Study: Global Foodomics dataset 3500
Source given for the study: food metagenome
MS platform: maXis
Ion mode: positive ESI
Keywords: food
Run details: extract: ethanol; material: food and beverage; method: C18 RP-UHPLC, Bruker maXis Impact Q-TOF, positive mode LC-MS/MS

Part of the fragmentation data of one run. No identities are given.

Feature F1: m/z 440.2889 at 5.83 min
440.286 (11), 422.276 (3), 258.221 (2), 258.118 (4), 257.217 (10), 185.084 (5), 184.078 (100), 166.070 (3), 125.003 (8), 105.112 (3), 104.110 (20), 86.097 (5)

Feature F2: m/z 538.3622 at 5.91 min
538.363 (30), 518.343 (5), 184.078 (100), 125.001 (8), 104.110 (20)

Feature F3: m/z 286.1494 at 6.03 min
286.150 (18), 215.111 (5), 202.063 (16), 201.058 (100), 201.019 (5), 173.065 (5), 171.050 (29), 159.047 (9), 149.017 (12), 143.052 (15), 135.048 (40), 116.060 (5), 115.056 (16)

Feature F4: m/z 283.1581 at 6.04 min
202.060 (6), 201.059 (100), 173.062 (10), 171.047 (33), 149.014 (6), 143.054 (20), 135.049 (40), 115.058 (32)

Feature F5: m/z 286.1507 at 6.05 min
286.148 (11), 202.062 (15), 201.059 (100), 173.063 (12), 171.048 (21), 159.048 (7), 152.106 (3), 151.098 (3), 149.015 (4), 144.056 (2), 143.053 (25), 135.047 (46), 131.009 (3), 115.056 (18), 112.077 (4)

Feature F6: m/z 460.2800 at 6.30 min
415.220 (4), 281.144 (4), 147.067 (2), 136.087 (5), 135.083 (47), 133.065 (3), 129.057 (8), 120.092 (9), 119.088 (100), 111.046 (5), 107.087 (11)

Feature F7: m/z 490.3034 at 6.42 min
490.304 (14), 487.297 (2), 457.753 (2), 450.307 (5), 433.231 (3), 432.231 (22), 431.228 (100), 387.198 (2), 286.252 (5), 285.248 (19), 240.104 (2), 184.075 (3), 146.986 (15), 104.110 (29), 86.100 (3)

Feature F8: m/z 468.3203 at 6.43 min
468.320 (14), 450.309 (3), 285.249 (6), 258.116 (3), 185.081 (6), 184.078 (100), 125.003 (9), 104.110 (22), 86.099 (5)

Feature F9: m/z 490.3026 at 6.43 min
490.302 (11), 450.307 (6), 439.188 (2), 433.228 (3), 432.232 (28), 431.227 (100), 286.254 (5), 285.249 (26), 198.973 (2), 184.078 (4), 146.985 (21), 105.113 (3), 104.110 (30), 86.099 (8)

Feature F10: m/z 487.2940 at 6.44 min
487.295 (5), 457.754 (5), 450.304 (7), 432.234 (21), 431.228 (100), 286.249 (4), 285.251 (29), 216.984 (4), 184.075 (5), 146.984 (24), 105.113 (5), 104.110 (33), 86.100 (12)

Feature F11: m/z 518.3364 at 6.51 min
518.337 (21), 500.326 (4), 335.264 (3), 258.117 (3), 185.081 (6), 184.078 (100), 125.002 (7), 104.110 (21), 86.099 (4)

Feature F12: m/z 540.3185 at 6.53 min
540.320 (11), 483.258 (6), 482.244 (25), 481.243 (100), 481.159 (4), 335.265 (5), 317.186 (4), 184.080 (10), 146.985 (20), 104.109 (27), 86.102 (7)

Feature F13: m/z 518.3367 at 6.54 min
518.335 (18), 500.330 (5), 335.267 (4), 258.116 (4), 185.081 (7), 184.078 (100), 125.002 (10), 104.110 (24), 86.100 (5)

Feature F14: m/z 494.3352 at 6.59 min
494.335 (21), 476.324 (4), 311.266 (5), 258.115 (3), 185.080 (7), 184.078 (100), 125.002 (6), 104.110 (19), 86.098 (5)

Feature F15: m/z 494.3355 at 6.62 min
494.334 (18), 476.323 (4), 311.264 (5), 258.116 (2), 185.080 (6), 184.077 (100), 125.003 (8), 104.110 (23), 86.098 (5)

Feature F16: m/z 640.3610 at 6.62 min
605.340 (4), 604.340 (10), 586.328 (7), 557.320 (14), 556.317 (44), 539.309 (4), 538.304 (16), 338.284 (27), 337.281 (100), 294.081 (12), 220.041 (8), 206.105 (13), 189.100 (4), 188.097 (45), 170.084 (7), 152.073 (17), 140.074 (9), 122.062 (8)

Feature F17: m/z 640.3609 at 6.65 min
604.342 (6), 586.329 (5), 557.318 (14), 556.317 (34), 539.312 (3), 538.305 (12), 339.289 (3), 338.285 (23), 337.281 (100), 294.079 (8), 220.040 (7), 206.106 (10), 189.100 (3), 188.096 (36), 170.083 (5), 152.075 (13), 140.074 (6), 122.063 (10)

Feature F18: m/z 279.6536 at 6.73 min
240.107 (45), 216.984 (28), 198.972 (27), 190.966 (16), 184.078 (100), 181.028 (32), 180.961 (26), 172.956 (24), 166.065 (17), 162.953 (19), 147.050 (41), 139.035 (37), 136.935 (39), 125.003 (75), 112.995 (23), 104.109 (16), 93.075 (21), 86.098 (20)

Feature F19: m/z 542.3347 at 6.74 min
542.334 (6), 484.261 (4), 483.258 (12), 359.184 (2), 338.285 (5), 337.281 (16), 185.081 (3), 184.078 (100), 146.985 (23), 125.004 (3), 86.099 (3)

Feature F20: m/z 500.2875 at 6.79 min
500.286 (12), 474.210 (8), 473.209 (38), 458.249 (26), 457.243 (100), 439.230 (14), 362.284 (9), 361.282 (54), 338.286 (6), 337.282 (28), 330.288 (17), 203.185 (11), 195.008 (9), 133.105 (6), 129.058 (7), 120.968 (6), 119.089 (8), 91.057 (6)

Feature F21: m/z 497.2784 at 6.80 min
474.208 (18), 473.210 (52), 458.248 (13), 457.243 (100), 455.196 (9), 439.233 (12), 361.284 (25), 338.283 (5), 337.281 (35), 330.287 (12), 228.982 (5), 203.186 (5), 195.007 (11), 184.077 (9), 164.012 (5), 133.104 (9), 120.969 (9), 81.073 (6)

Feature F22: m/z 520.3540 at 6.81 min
520.354 (24), 502.343 (5), 337.283 (4), 258.117 (3), 185.081 (6), 184.078 (100), 125.003 (6), 104.110 (20), 86.099 (3)

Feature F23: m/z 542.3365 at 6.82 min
542.336 (17), 539.826 (3), 539.329 (3), 503.347 (2), 502.343 (5), 485.266 (4), 484.264 (27), 483.261 (100), 473.210 (4), 439.232 (2), 338.288 (3), 337.283 (12), 337.215 (3), 184.078 (24), 146.986 (16), 105.113 (2), 104.110 (33), 86.099 (4)

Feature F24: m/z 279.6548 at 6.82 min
228.985 (14), 216.984 (28), 210.973 (10), 198.974 (26), 190.966 (12), 184.078 (100), 180.961 (23), 172.956 (15), 162.951 (14), 154.946 (21), 149.017 (16), 136.935 (21), 131.005 (21), 125.002 (27), 118.924 (7), 112.994 (23), 104.110 (33), 86.099 (13)

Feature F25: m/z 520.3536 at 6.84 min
520.353 (19), 502.342 (4), 337.283 (3), 258.117 (3), 185.081 (6), 184.078 (100), 125.003 (7), 104.110 (22), 86.099 (4)

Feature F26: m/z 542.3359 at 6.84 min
542.335 (8), 526.343 (4), 502.341 (2), 485.267 (2), 484.265 (14), 483.260 (53), 337.282 (6), 258.116 (4), 185.081 (5), 184.078 (100), 146.985 (8), 125.004 (6), 105.113 (3), 104.110 (37), 86.099 (4)

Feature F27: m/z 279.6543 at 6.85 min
228.982 (14), 216.984 (26), 198.972 (23), 190.967 (10), 184.078 (100), 180.960 (27), 172.956 (14), 162.950 (9), 154.946 (13), 149.017 (15), 139.034 (13), 136.934 (13), 133.068 (19), 131.004 (30), 125.003 (28), 112.995 (23), 104.110 (37), 86.101 (11)

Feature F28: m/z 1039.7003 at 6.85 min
1039.696 (10), 542.338 (2), 534.369 (2), 522.360 (6), 521.357 (29), 520.354 (100), 502.342 (4), 184.077 (19), 104.109 (10)

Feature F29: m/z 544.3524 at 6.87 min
544.352 (15), 542.330 (5), 526.343 (3), 484.260 (8), 483.260 (36), 337.280 (4), 258.117 (4), 185.078 (6), 184.078 (100), 146.985 (5), 125.003 (5), 105.113 (3), 104.109 (20), 86.099 (4)

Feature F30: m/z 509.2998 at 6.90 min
338.283 (36), 337.282 (100), 263.244 (3), 247.061 (3), 185.080 (4), 184.077 (69), 173.026 (9), 155.014 (10), 146.985 (3), 125.004 (4), 123.119 (4), 121.106 (4), 109.102 (3), 107.087 (4), 104.109 (15), 98.987 (9), 95.088 (5), 81.073 (4)

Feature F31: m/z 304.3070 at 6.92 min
304.307 (88), 213.244 (17), 212.242 (100), 212.189 (2), 92.059 (9), 91.057 (66)

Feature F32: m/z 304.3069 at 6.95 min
304.307 (76), 213.244 (11), 212.242 (100), 149.013 (3), 92.059 (4), 91.057 (81)

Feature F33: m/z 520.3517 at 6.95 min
520.352 (15), 518.332 (5), 502.345 (7), 459.258 (6), 337.286 (3), 313.280 (12), 258.118 (3), 185.079 (5), 184.077 (100), 146.984 (7), 125.003 (5), 104.110 (19), 86.099 (4)

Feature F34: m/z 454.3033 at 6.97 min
315.287 (2), 314.284 (23), 313.281 (100), 283.289 (3), 282.286 (17), 239.243 (2), 155.014 (3), 98.987 (2)

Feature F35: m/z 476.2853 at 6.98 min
476.285 (7), 468.217 (3), 467.219 (7), 450.212 (3), 449.208 (9), 435.247 (3), 434.248 (19), 433.243 (100), 415.230 (10), 353.275 (3), 337.283 (3), 314.281 (8), 313.281 (31), 308.949 (5), 228.985 (2), 195.008 (10), 146.000 (3), 120.969 (9)

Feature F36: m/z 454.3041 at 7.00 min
314.285 (21), 313.281 (100), 283.288 (3), 282.286 (17), 239.241 (3), 173.025 (3), 155.015 (3)

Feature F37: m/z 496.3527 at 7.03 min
496.353 (19), 478.342 (5), 313.282 (6), 258.116 (3), 185.081 (7), 184.078 (100), 125.003 (7), 104.110 (21), 86.099 (4)

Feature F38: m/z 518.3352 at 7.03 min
518.335 (14), 515.829 (2), 478.341 (6), 461.265 (4), 460.263 (26), 459.260 (100), 415.232 (2), 314.286 (5), 313.282 (21), 184.079 (5), 146.985 (17), 104.110 (36), 86.099 (3)

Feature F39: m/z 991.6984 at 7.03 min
991.698 (17), 498.358 (4), 497.356 (25), 496.353 (100), 478.342 (3), 184.078 (13), 104.110 (7)

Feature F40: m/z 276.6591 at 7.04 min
228.984 (23), 216.982 (35), 198.972 (31), 190.966 (16), 185.082 (16), 184.077 (100), 180.959 (45), 172.956 (21), 163.018 (16), 154.948 (37), 149.015 (23), 139.034 (15), 136.933 (22), 131.003 (30), 125.002 (13), 112.996 (19), 105.073 (13), 104.109 (49)

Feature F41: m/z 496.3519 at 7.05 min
496.351 (16), 478.341 (4), 313.281 (5), 258.116 (3), 185.081 (7), 184.078 (100), 125.003 (7), 104.110 (22), 86.099 (4)

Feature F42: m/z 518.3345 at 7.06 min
518.334 (16), 479.349 (2), 478.345 (5), 461.263 (4), 460.262 (24), 459.259 (100), 415.235 (2), 314.284 (5), 313.281 (21), 184.077 (54), 164.996 (3), 146.984 (23), 125.002 (3), 105.114 (3), 104.109 (32), 86.099 (7)

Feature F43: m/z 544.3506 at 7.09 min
544.352 (30), 528.358 (6), 487.283 (7), 486.277 (18), 485.276 (80), 353.202 (5), 340.301 (21), 339.297 (73), 335.188 (7), 319.232 (6), 185.080 (6), 184.077 (100), 164.997 (6), 149.139 (5), 146.985 (92), 125.004 (5), 104.109 (16), 86.100 (10)

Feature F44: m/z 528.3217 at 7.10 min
437.207 (9), 388.301 (26), 387.298 (100), 357.310 (6), 356.302 (23), 313.274 (11), 216.069 (6), 198.981 (10), 186.082 (7), 185.077 (7), 184.076 (21), 173.026 (9), 161.136 (6), 145.107 (6), 131.092 (12), 121.105 (7), 119.087 (9), 95.089 (5)

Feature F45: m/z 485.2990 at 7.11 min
315.284 (3), 314.284 (26), 313.280 (100), 247.063 (3), 239.242 (3), 173.025 (6), 155.013 (10), 98.986 (4)

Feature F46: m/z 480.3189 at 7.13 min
341.302 (4), 340.299 (25), 339.297 (100), 313.280 (9), 309.309 (4), 308.303 (18), 265.261 (3), 247.248 (3), 173.022 (2), 155.012 (3), 98.987 (3)

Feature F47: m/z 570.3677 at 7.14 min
570.368 (33), 552.358 (4), 258.115 (3), 185.082 (7), 184.077 (100), 125.002 (6), 104.109 (25), 86.099 (4)

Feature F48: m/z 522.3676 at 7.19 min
522.367 (23), 504.356 (5), 339.297 (4), 258.116 (3), 185.081 (6), 184.078 (100), 125.002 (6), 104.109 (20), 86.099 (3)

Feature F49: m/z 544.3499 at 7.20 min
544.350 (18), 541.842 (3), 541.338 (4), 511.802 (3), 504.356 (5), 487.281 (5), 486.278 (27), 485.275 (100), 475.224 (4), 340.300 (4), 339.297 (15), 184.077 (4), 146.985 (15), 105.114 (2), 104.110 (32), 86.099 (3)

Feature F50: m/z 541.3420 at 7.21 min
541.341 (9), 539.331 (48), 511.804 (4), 504.357 (10), 504.289 (3), 486.280 (18), 485.275 (100), 475.224 (5), 441.247 (3), 340.302 (3), 339.297 (20), 339.226 (3), 240.105 (3), 184.077 (8), 146.984 (15), 105.113 (3), 104.110 (36), 86.099 (4)

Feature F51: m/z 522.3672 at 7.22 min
522.367 (19), 504.355 (4), 339.297 (4), 258.115 (3), 185.081 (6), 184.077 (100), 125.003 (7), 104.109 (22), 86.099 (4)

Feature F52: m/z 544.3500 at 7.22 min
544.349 (24), 542.339 (6), 542.294 (3), 541.843 (3), 541.339 (26), 540.334 (3), 504.361 (4), 487.283 (7), 486.276 (37), 485.275 (100), 475.225 (3), 441.248 (4), 340.299 (3), 339.298 (16), 184.078 (6), 146.986 (18), 104.109 (36), 86.099 (6)

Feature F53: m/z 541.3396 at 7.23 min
541.335 (6), 539.332 (100), 486.271 (2), 485.274 (12), 339.294 (2), 146.984 (3), 104.109 (3)

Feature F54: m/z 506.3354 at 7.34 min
492.354 (4), 367.294 (7), 366.319 (4), 365.316 (12), 327.294 (7), 184.077 (100), 125.002 (7), 104.109 (30), 86.099 (4)

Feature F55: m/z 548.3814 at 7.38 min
548.383 (26), 531.374 (3), 530.372 (7), 365.312 (4), 258.115 (4), 185.079 (5), 184.077 (100), 125.003 (5), 104.109 (22), 86.098 (4)

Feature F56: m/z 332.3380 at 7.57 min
332.338 (100), 241.277 (13), 240.274 (87), 92.060 (4), 91.057 (56), 58.070 (2)

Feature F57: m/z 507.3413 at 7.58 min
507.339 (100), 505.318 (1), 504.318 (2), 463.276 (3), 462.277 (9), 461.272 (20), 444.261 (2), 443.258 (2), 435.245 (1), 381.306 (2), 342.317 (4), 341.310 (8), 195.009 (2), 146.003 (1), 142.064 (1), 120.966 (2)

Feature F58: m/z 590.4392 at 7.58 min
590.432 (18), 574.415 (12), 573.415 (40), 448.271 (10), 447.273 (20), 350.209 (29), 292.241 (21), 291.237 (89), 273.223 (12), 247.210 (82), 221.144 (13), 209.124 (32), 177.118 (34), 165.095 (44), 147.082 (28), 133.089 (100), 121.069 (34), 89.062 (43)

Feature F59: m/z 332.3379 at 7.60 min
332.338 (89), 241.276 (14), 240.274 (100), 92.059 (4), 91.056 (50)

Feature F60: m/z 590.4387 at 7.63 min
590.437 (20), 574.413 (11), 573.409 (35), 447.269 (22), 335.265 (9), 292.242 (23), 291.237 (100), 248.213 (16), 247.210 (97), 221.145 (9), 209.122 (14), 177.117 (34), 165.094 (33), 147.083 (17), 134.091 (8), 133.089 (88), 121.067 (28), 89.062 (34)
